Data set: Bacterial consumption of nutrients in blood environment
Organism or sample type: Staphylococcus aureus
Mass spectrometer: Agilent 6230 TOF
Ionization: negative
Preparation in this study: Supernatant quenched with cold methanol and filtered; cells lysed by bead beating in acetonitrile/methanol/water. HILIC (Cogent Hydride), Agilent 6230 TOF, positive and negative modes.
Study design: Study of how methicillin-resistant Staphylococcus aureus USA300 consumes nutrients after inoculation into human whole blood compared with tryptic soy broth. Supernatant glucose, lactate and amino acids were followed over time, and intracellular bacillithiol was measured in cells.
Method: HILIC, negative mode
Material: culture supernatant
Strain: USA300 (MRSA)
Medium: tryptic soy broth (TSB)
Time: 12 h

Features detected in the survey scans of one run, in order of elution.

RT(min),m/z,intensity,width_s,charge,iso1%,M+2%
4.35,591.284,6.2e3,11,-,-,-
4.35,566.285,5.8e3,6,-,-,-
4.35,611.294,5.6e3,24,-,-,-
4.35,559.240,5.5e3,16,-,-,-
4.35,286.946,5.3e3,20,-,-,-
4.37,649.512,1.5e4,44,1,41,-
4.37,456.210,1.5e4,15,-,-,-
4.37,473.224,9.0e3,5,-,-,-
4.37,556.297,8.9e3,21,-,-,-
4.37,285.085,8.0e3,17,-,-,-
4.37,564.311,7.2e3,12,-,-,-
4.38,329.138,2.7e4,24,-,-,-
4.38,381.188,2.2e4,19,-,-,-
4.38,319.118,2.1e4,12,-,-,-
4.38,255.026,1.9e4,13,-,-,-
4.38,395.168,1.7e4,20,-,-,-
4.38,317.123,1.7e4,6,-,-,-
4.38,306.024,1.4e4,13,-,-,-
4.38,320.141,1.2e4,16,-,-,-
4.38,346.152,8.6e3,11,-,-,-
4.38,232.053,6.6e3,6,-,-,-
4.40,479.260,4.5e4,43,-,-,-
4.40,208.970,4.1e4,44,-,-,-
4.40,428.188,2.2e4,36,-,-,-
4.40,140.985,1.9e4,125,-,-,-
4.40,451.224,1.7e4,14,-,-,-
4.40,328.176,1.5e4,5,-,-,-
4.40,291.090,1.5e4,8,-,-,-
4.40,360.181,1.5e4,17,-,-,-
4.40,427.188,1.3e4,7,-,-,-
4.40,197.962,9.4e3,14,-,-,-
4.40,578.305,8.7e3,17,-,-,-
4.40,316.044,7.7e3,29,-,-,-
4.40,625.296,7.2e3,21,-,-,-
4.40,592.268,7.1e3,5,-,-,-
4.40,502.240,7.1e3,27,-,-,-
4.40,548.266,6.9e3,7,-,-,-
4.40,605.271,6.5e3,7,-,-,-
4.40,361.133,6.5e3,10,-,-,-
4.40,535.230,5.5e3,11,-,-,-
4.40,147.028,5.4e3,6,-,-,-
4.42,289.138,4.4e4,20,-,-,-
4.42,327.114,3.0e4,13,-,-,-
4.42,219.044,2.1e4,13,-,-,-
4.42,339.166,1.6e4,9,-,-,-
4.42,441.195,1.4e4,38,-,-,-
4.42,472.196,1.3e4,25,-,-,-
4.42,248.050,1.2e4,33,-,-,-
4.42,383.168,1.1e4,37,-,-,-
4.42,514.290,9.3e3,6,-,-,-
4.42,299.092,8.9e3,15,-,-,-
4.42,598.285,8.4e3,19,-,-,-
4.42,589.319,8.0e3,11,-,-,-
4.42,621.247,6.8e3,15,-,-,-
4.42,588.310,6.4e3,4,-,-,-
4.42,226.069,5.9e3,14,-,-,-
4.43,403.138,2.1e4,14,-,-,-
4.43,730.337,6.9e3,9,-,-,-
4.43,176.091,6.5e3,32,-,-,-
4.43,313.090,6.2e3,8,-,-,-
4.43,572.302,6.1e3,11,-,-,-
4.45,443.241,2.1e4,30,-,-,-
4.45,357.129,2.0e4,28,-,-,-
4.45,287.133,1.9e4,6,-,-,-
4.45,478.213,1.8e4,16,-,-,-
4.45,387.131,1.7e4,7,-,-,-
4.45,451.063,1.3e4,11,-,-,-
4.45,331.173,1.2e4,6,-,-,-
4.45,519.242,8.7e3,8,-,-,-
4.45,496.304,7.8e3,11,-,-,-
4.45,482.255,7.1e3,10,-,-,-
4.45,305.104,6.1e3,5,-,-,-
4.47,642.286,1.2e4,7,-,-,-
4.47,405.192,1.0e4,6,-,-,-
4.47,536.201,9.8e3,13,-,-,-
4.47,586.286,9.2e3,40,-,-,-
4.47,310.107,9.1e3,30,-,-,-
4.47,747.233,8.0e3,7,-,-,-
4.47,520.243,7.3e3,6,-,-,-
4.47,845.400,6.9e3,7,-,-,-
4.47,536.286,5.3e3,7,-,-,-
4.48,459.092,2.5e4,13,-,-,-
4.48,453.102,2.2e4,13,-,-,-
4.48,593.226,1.9e4,15,-,-,-
4.48,717.214,1.6e4,15,-,-,-
4.48,585.270,1.3e4,18,-,-,-
4.48,318.113,9.3e3,13,-,-,-
4.48,560.307,8.6e3,8,-,-,-
4.48,136.975,8.4e3,7,-,-,-
4.48,557.266,8.1e3,37,-,-,-
4.48,226.072,7.4e3,25,-,-,-
4.48,492.230,6.4e3,36,-,-,-
4.48,684.327,5.2e3,7,-,-,-
4.50,455.242,4.4e4,23,1,29,-
4.50,422.129,1.8e4,7,-,-,-
4.50,596.286,1.7e4,58,-,-,-
4.50,521.172,1.6e4,9,-,-,-
4.50,342.161,1.5e4,5,-,-,-
4.50,537.109,1.4e4,9,-,-,-
4.50,473.061,1.3e4,13,-,-,-
